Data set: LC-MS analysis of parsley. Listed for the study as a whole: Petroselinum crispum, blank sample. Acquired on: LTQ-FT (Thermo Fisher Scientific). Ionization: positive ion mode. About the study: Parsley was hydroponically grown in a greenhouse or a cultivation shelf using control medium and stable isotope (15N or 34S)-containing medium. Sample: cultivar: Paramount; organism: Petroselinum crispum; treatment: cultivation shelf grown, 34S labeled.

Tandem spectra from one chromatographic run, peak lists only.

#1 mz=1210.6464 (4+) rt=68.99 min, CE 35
- 854.3451 → 100
- 1041.9014 → 73
- 951.1243 → 70
- 1192.4279 → 43
- 640.0861 → 40
- 1664.5577 → 39
- 1451.0045 → 34
- 1240.3403 → 28
- 794.4016 → 27
- 1755.9532 → 26

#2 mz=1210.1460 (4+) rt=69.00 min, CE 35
- 993.5510 → 100
- 1331.0807 → 91
- 957.7118 → 78
- 1060.7488 → 71
- 885.8402 → 66
- 893.2898 → 65
- 1151.3613 → 58
- 875.5435 → 53
- 810.2925 → 41
- 1191.4038 → 39

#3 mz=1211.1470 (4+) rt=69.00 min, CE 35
- 1477.3429 → 100
- 1471.2124 → 56
- 1177.8158 → 43
- 1138.6569 → 38
- 1333.2744 → 35
- 1756.8527 → 30
- 1875.4120 → 26
- 1171.4731 → 25
- 901.4431 → 24
- 1262.2871 → 24

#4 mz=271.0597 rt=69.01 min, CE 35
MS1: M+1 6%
- 253.1699 → 100
- 152.9944 → 63
- 228.9334 → 27
- 225.1228 → 21
- 203.1206 → 17
- 243.1690 → 11
- 119.0652 → 11
- 230.0023 → 11
- 211.1163 → 10
- 145.0248 → 9

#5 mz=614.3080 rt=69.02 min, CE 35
- 596.4247 → 100
- 533.4689 → 44
- 595.5389 → 28
- 597.3890 → 20
- 310.1180 → 20
- 577.0375 → 17
- 557.3622 → 17
- 515.3940 → 16
- 598.0987 → 16
- 572.4494 → 15

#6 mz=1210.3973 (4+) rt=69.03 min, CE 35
- 1171.3448 → 100
- 1216.6085 → 90
- 1185.6176 → 89
- 1059.8260 → 87
- 1580.6705 → 86
- 1154.1792 → 51
- 1191.5239 → 50
- 1041.4783 → 45
- 1165.9585 → 41
- 1034.3169 → 40

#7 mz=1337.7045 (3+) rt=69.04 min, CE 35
- 1618.8652 → 100
- 1318.8318 → 77
- 1609.8483 → 54
- 1371.3230 → 38
- 1080.2200 → 29
- 798.4360 → 22
- 1478.5873 → 17
- 812.4752 → 16
- 1300.8046 → 16
- 1268.4594 → 13

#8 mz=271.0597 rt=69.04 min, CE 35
- 253.1116 → 100
- 152.9447 → 89
- 229.1199 → 33
- 243.0204 → 30
- 203.1282 → 27
- 225.2166 → 22
- 229.9440 → 15
- 145.0677 → 15
- 156.9819 → 11
- 120.8471 → 11

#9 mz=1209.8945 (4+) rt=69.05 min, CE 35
- 917.2529 → 100
- 992.5947 → 83
- 1138.7449 → 73
- 1166.0441 → 70
- 727.3019 → 67
- 1192.0181 → 61
- 1213.1058 → 61
- 1043.7271 → 42
- 784.9761 → 37
- 938.9579 → 37

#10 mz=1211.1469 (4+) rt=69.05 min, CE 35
- 1332.2621 → 100
- 1477.2948 → 90
- 1036.4513 → 69
- 1451.7228 → 64
- 1192.6021 → 63
- 1262.2385 → 59
- 1247.5896 → 57
- 1471.0520 → 54
- 433.0513 → 49
- 978.7542 → 40

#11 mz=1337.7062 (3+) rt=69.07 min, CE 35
- 1371.2922 → 100
- 1478.5458 → 65
- 1610.6116 → 64
- 576.3064 → 60
- 1477.8494 → 56
- 1846.9949 → 56
- 1057.5630 → 53
- 1626.4479 → 51
- 1620.4965 → 46
- 700.5634 → 40

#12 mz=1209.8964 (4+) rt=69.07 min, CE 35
- 1192.6425 → 100
- 1757.6765 → 91
- 1673.5863 → 90
- 1168.2975 → 50
- 1332.9705 → 50
- 1274.6943 → 46
- 1179.4589 → 44
- 667.7827 → 44
- 1182.7035 → 35
- 1174.9580 → 33

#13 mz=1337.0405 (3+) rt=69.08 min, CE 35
- 1314.7666 → 100
- 1372.2607 → 46
- 1295.5505 → 46
- 1374.2948 → 27
- 1319.0553 → 21

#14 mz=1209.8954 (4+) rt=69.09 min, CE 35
- 1172.1272 → 100
- 1451.3887 → 79
- 1081.2416 → 72
- 978.1844 → 52
- 1183.1399 → 52
- 1836.2336 → 45
- 1358.8314 → 43
- 1063.6702 → 39
- 1557.6774 → 37
- 1132.4697 → 36

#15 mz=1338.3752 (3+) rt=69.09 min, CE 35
- 1477.8220 → 100
- 1619.5634 → 39
- 1421.3462 → 21
- 1371.9731 → 20
- 1250.4677 → 15
- 1216.8560 → 14
- 1620.6233 → 11
- 1610.5596 → 10
- 1420.6381 → 9
- 1169.5220 → 8

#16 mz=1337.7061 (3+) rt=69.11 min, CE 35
- 1610.4012 → 100
- 1477.9274 → 90
- 1619.0342 → 75
- 1421.7904 → 64
- 1425.7384 → 56
- 755.4467 → 55
- 1313.5010 → 55
- 525.8281 → 54
- 1575.3223 → 50
- 1420.7188 → 49

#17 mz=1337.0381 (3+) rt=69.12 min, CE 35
- 1319.5576 → 100

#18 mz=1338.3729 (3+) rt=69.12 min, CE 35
- 1619.2294 → 100
- 1478.0521 → 98
- 1620.4121 → 61
- 1610.9033 → 48
- 1422.1323 → 41
- 1742.5096 → 32
- 1213.5144 → 28
- 1372.3413 → 27
- 1371.5526 → 25
- 1421.1437 → 23

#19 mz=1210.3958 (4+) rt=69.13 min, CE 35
- 1037.3441 → 100
- 1171.5432 → 96
- 1151.4662 → 74
- 1192.1448 → 41
- 492.1578 → 40
- 811.5027 → 35
- 1176.1150 → 25
- 972.7837 → 23
- 863.3336 → 22
- 760.2836 → 19

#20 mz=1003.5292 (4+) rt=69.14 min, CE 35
- 1131.3474 → 100
- 1080.0447 → 53
- 1082.3271 → 53
- 1167.4624 → 52
- 1129.0199 → 44
- 1371.5691 → 36
- 984.7837 → 32
- 626.1769 → 31
- 1216.2814 → 28
- 840.7778 → 28

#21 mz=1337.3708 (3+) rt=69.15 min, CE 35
- 1371.9067 → 100
- 1169.6638 → 45
- 974.2418 → 42
- 1610.0840 → 29
- 1421.2308 → 22
- 1267.1661 → 21
- 1160.2263 → 19
- 1507.4944 → 18
- 1693.6449 → 14

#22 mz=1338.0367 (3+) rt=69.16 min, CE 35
- 1611.0546 → 100
- 1619.2784 → 95
- 1610.3163 → 75
- 1477.2970 → 60
- 1619.9829 → 33
- 1421.0565 → 33
- 1478.0682 → 32
- 1693.0446 → 29
- 1074.2195 → 28
- 1268.9523 → 24

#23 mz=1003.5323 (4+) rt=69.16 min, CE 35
- 1167.2241 → 100
- 1131.3983 → 60
- 914.4436 → 46
- 1081.9725 → 44
- 1079.6592 → 41
- 1217.0195 → 41
- 1128.3296 → 38
- 1371.5343 → 30
- 773.1216 → 26
- 1080.9382 → 25

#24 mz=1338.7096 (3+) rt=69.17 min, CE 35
- 1619.5117 → 100
- 1620.3746 → 97
- 1478.6128 → 66
- 1371.8911 → 39
- 1610.3615 → 38
- 1477.6903 → 37
- 1421.3779 → 32
- 1611.2877 → 29
- 1129.5966 → 24
- 1123.3625 → 22

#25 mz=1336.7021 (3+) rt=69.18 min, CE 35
- 1168.0458 → 100
- 1318.8665 → 26
- 1027.9172 → 14

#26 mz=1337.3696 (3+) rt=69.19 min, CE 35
- 1477.3381 → 100
- 1283.6702 → 58
- 1610.8513 → 52
- 1619.2638 → 52
- 1216.7449 → 49
- 1561.8538 → 37
- 1244.4457 → 33
- 1082.1765 → 32
- 1693.7491 → 31
- 1123.0676 → 29

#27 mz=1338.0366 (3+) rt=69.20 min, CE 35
- 1619.4183 → 100
- 1750.5150 → 60
- 1611.0547 → 57
- 1477.3787 → 49
- 1620.1403 → 45
- 1610.1610 → 43
- 1561.9559 → 37
- 1074.0073 → 31
- 1371.6753 → 31
- 1128.1683 → 27

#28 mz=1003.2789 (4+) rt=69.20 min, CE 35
- 840.2731 → 100
- 693.4708 → 89
- 1216.2930 → 73
- 1166.9739 → 66
- 914.7684 → 63
- 1128.8232 → 62
- 928.6885 → 47
- 1131.6139 → 44
- 1081.3153 → 40
- 984.7319 → 38

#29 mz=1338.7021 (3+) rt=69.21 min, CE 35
- 1619.6669 → 100
- 1610.6893 → 51
- 1477.8278 → 41
- 1620.5497 → 31
- 1129.4493 → 28
- 1371.9575 → 25
- 1422.0834 → 17
- 1421.3781 → 17
- 1217.3337 → 15
- 1611.4677 → 14

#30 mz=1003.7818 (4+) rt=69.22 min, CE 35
- 1082.3748 → 100
- 1167.3971 → 88
- 1080.2698 → 53
- 1129.1337 → 42
- 1216.2969 → 41
- 1217.1869 → 35
- 1132.1881 → 31
- 1371.5831 → 30
- 923.9906 → 23
- 914.9709 → 22
